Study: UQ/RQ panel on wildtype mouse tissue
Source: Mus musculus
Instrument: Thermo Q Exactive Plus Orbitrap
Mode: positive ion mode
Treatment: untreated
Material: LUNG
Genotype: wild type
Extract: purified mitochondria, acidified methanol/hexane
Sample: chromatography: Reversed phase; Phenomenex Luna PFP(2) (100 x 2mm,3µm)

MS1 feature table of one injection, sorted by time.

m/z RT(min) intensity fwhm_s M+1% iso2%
864.653 3.95 1.7e4 6 - -
801.678 3.95 1.6e4 9 - -
705.532 3.96 1.4e4 10 - -
692.417 3.97 2.5e4 3 - -
603.540 3.98 4.6e4 75 48 -
800.549 3.98 1.5e4 8 - -
774.550 4.00 4.4e4 8 52 -
771.580 4.00 4.2e4 13 - -
795.581 4.00 3.9e4 9 - -
796.557 4.00 3.0e4 5 - -
819.604 4.00 2.5e4 6 - -
896.704 4.00 2.3e4 9 - -
693.433 4.00 1.8e4 4 - -
662.406 4.00 1.6e4 15 - -
647.358 4.01 3.1e4 6 - -
731.568 4.01 2.1e4 6 - -
714.529 4.01 2.0e4 4 - -
834.460 4.01 1.7e4 9 - -
659.506 4.01 1.6e4 7 - -
824.595 4.01 1.5e4 5 - -
669.329 4.02 3.6e4 6 - -
795.591 4.02 3.3e4 4 - -
755.577 4.02 2.2e4 12 - -
604.389 4.02 1.9e4 7 - -
630.461 4.02 1.6e4 4 - -
629.348 4.02 1.5e4 6 - -
692.409 4.03 4.5e4 6 - -
938.454 4.03 2.0e4 4 - -
804.600 4.03 2.0e4 2 - -
670.513 4.03 1.5e4 3 - -
781.574 4.04 2.8e4 3 - -
739.515 4.04 1.6e4 5 - -
767.544 4.05 3.5e4 17 - -
841.545 4.06 5.5e4 10 - -
748.532 4.06 5.4e4 8 62 -
725.531 4.06 4.8e4 14 63 30
738.502 4.06 3.5e4 4 - -
820.626 4.06 2.2e4 5 - -
742.544 4.07 2.9e4 13 - -
733.557 4.07 2.5e4 10 - -
617.475 4.07 2.2e4 7 - -
707.527 4.07 1.7e4 4 - -
730.571 4.08 6.0e4 10 - -
751.559 4.08 5.7e4 12 - -
674.503 4.08 2.9e4 7 - -
938.444 4.08 2.2e4 3 - -
802.593 4.08 2.2e4 3 - -
746.574 4.09 3.6e4 4 57 -
842.546 4.09 2.3e4 7 - -
833.608 4.09 2.1e4 4 - -
605.400 4.09 2.0e4 9 - -
612.177 4.09 2.0e4 4 - -
860.627 4.09 2.0e4 3 - -
820.483 4.09 1.9e4 8 - -
855.586 4.09 1.5e4 6 - -
622.445 4.10 2.2e4 10 - -
864.513 4.10 2.1e4 8 52 -
669.522 4.10 1.6e4 4 - -
909.557 4.10 1.4e4 6 - -
833.440 4.11 4.1e4 12 - -
819.620 4.11 2.3e4 7 - -
710.496 4.11 2.2e4 10 - -
699.524 4.11 1.9e4 6 - -
757.580 4.11 1.6e4 8 - -
623.462 4.11 1.5e4 6 - -
878.503 4.12 6.1e4 9 48 -
601.469 4.12 3.9e4 12 - -
604.397 4.12 3.0e4 5 - -
772.600 4.12 3.0e4 15 - -
605.391 4.12 3.0e4 7 - -
804.615 4.12 2.9e4 7 - -
715.536 4.12 2.7e4 4 - -
646.472 4.12 2.6e4 9 - -
618.412 4.12 2.3e4 6 - -
773.586 4.12 1.8e4 4 - -
624.552 4.12 1.7e4 3 - -
637.393 4.12 1.6e4 12 - -
693.025 4.12 1.5e4 5 - -
850.450 4.12 1.5e4 3 - -
625.486 4.12 1.4e4 5 - -
805.606 4.12 1.4e4 4 - -
694.029 4.13 4.8e4 14 - -
876.666 4.13 3.5e4 25 - -
643.526 4.13 3.5e4 6 - -
795.440 4.13 2.4e4 6 - -
721.467 4.13 2.4e4 4 - -
657.531 4.13 2.4e4 7 - -
643.376 4.13 1.9e4 8 - -
609.357 4.13 1.5e4 6 - -
713.066 4.13 1.4e4 6 - -
659.515 4.14 3.1e4 7 - -
630.469 4.14 2.9e4 6 - -
638.658 4.14 2.3e4 10 - -
890.638 4.14 1.5e4 12 - -
621.446 4.15 4.9e4 17 - -
846.635 4.15 2.8e4 14 73 -
622.434 4.15 2.0e4 5 - -
809.611 4.16 5.6e4 9 - -
774.597 4.16 5.5e4 4 52 -
660.490 4.16 5.1e4 14 - -
832.638 4.16 4.9e4 23 - -
602.466 4.16 4.9e4 4 - -
723.047 4.16 4.7e4 14 - -
665.008 4.16 4.7e4 10 32 -
707.530 4.16 4.6e4 9 - -
635.989 4.16 4.3e4 12 - -
728.575 4.16 4.3e4 6 - -
606.971 4.16 4.2e4 12 62 -
670.519 4.16 4.1e4 10 - -
626.490 4.16 3.9e4 7 - -
625.391 4.16 3.9e4 9 - -
731.552 4.16 3.5e4 7 - -
920.703 4.16 3.4e4 18 - -
740.548 4.16 3.3e4 12 - -
696.524 4.16 3.1e4 7 - -
854.581 4.16 2.9e4 17 - -
608.481 4.16 2.9e4 10 61 -
868.146 4.16 2.7e4 14 - -
737.548 4.16 2.7e4 7 - -
767.528 4.16 2.5e4 12 - -
862.655 4.16 2.5e4 10 - -
964.704 4.16 2.1e4 9 - -
679.007 4.16 1.9e4 13 - -
930.661 4.16 1.8e4 5 - -
677.419 4.17 5.0e4 6 - -
818.616 4.17 3.6e4 16 - -
659.505 4.17 3.3e4 3 - -
682.486 4.17 2.8e4 9 - -
844.642 4.17 2.5e4 2 - -
812.641 4.17 2.2e4 5 56 -
704.517 4.18 3.5e4 4 - -
619.962 4.19 4.7e4 12 30 -
687.549 4.19 4.2e4 13 - -
861.474 4.19 2.9e4 8 - -
781.597 4.19 2.9e4 5 - -
699.510 4.19 2.6e4 7 - -
669.418 4.19 2.5e4 8 - -
754.516 4.19 2.1e4 10 - -
699.400 4.19 1.8e4 13 - -
853.593 4.19 1.8e4 10 - -
849.621 4.19 1.4e4 21 - -
689.520 4.20 4.8e4 15 - -
654.500 4.20 4.6e4 2 - -
974.655 4.20 4.4e4 4 - -
630.480 4.20 3.6e4 6 - -
830.627 4.20 3.5e4 12 - -
714.546 4.20 3.5e4 5 - -
839.640 4.20 3.4e4 9 - -
802.605 4.20 3.1e4 11 - -
697.512 4.20 3.0e4 10 - -
773.580 4.20 2.9e4 5 - -
824.617 4.20 2.4e4 6 - -
731.421 4.20 2.3e4 22 - -
632.635 4.20 2.2e4 9 32 -
687.397 4.20 2.1e4 12 - -
916.659 4.20 2.0e4 14 - -
990.715 4.20 1.8e4 4 - -
743.435 4.20 1.6e4 13 - -
925.665 4.21 3.1e4 7 - -
939.512 4.21 2.6e4 6 - -
710.575 4.21 2.4e4 6 - -
968.681 4.21 2.2e4 10 - -
646.464 4.21 2.1e4 4 - -
985.652 4.21 1.9e4 4 - -
649.986 4.21 1.7e4 11 - -
616.466 4.22 5.8e4 22 - -
781.088 4.22 4.7e4 14 - -
698.536 4.22 4.4e4 12 - -
729.559 4.22 3.5e4 23 - -
649.506 4.22 3.5e4 6 - -
954.695 4.22 1.5e4 6 - -
838.628 4.23 6.2e4 9 53 -
732.557 4.23 6.0e4 21 - -
823.105 4.23 5.3e4 10 29 -
816.642 4.23 5.0e4 9 - -
742.576 4.23 4.7e4 11 - -
867.657 4.23 4.2e4 9 - -
746.575 4.23 4.2e4 5 - -
810.110 4.23 4.1e4 14 24 -
904.698 4.23 3.6e4 14 - -
956.736 4.23 3.5e4 10 - -
837.619 4.23 3.4e4 9 - -
860.669 4.23 3.1e4 7 - -
800.602 4.23 3.1e4 8 - -
897.167 4.23 2.5e4 5 - -
938.682 4.23 2.5e4 4 - -
791.559 4.23 2.5e4 6 - -
948.719 4.23 2.2e4 10 - -
926.181 4.23 2.0e4 6 - -
872.626 4.23 2.0e4 4 - -
873.629 4.23 2.0e4 5 - -
972.740 4.23 2.0e4 12 - -
775.450 4.23 1.9e4 20 - -
855.611 4.23 1.7e4 5 - -
634.980 4.23 1.4e4 15 - -
879.285 4.24 3.6e4 9 - -
615.587 4.24 3.5e4 12 - -
909.688 4.24 3.0e4 5 - -
815.621 4.24 2.9e4 3 - -
881.297 4.24 2.7e4 8 - -
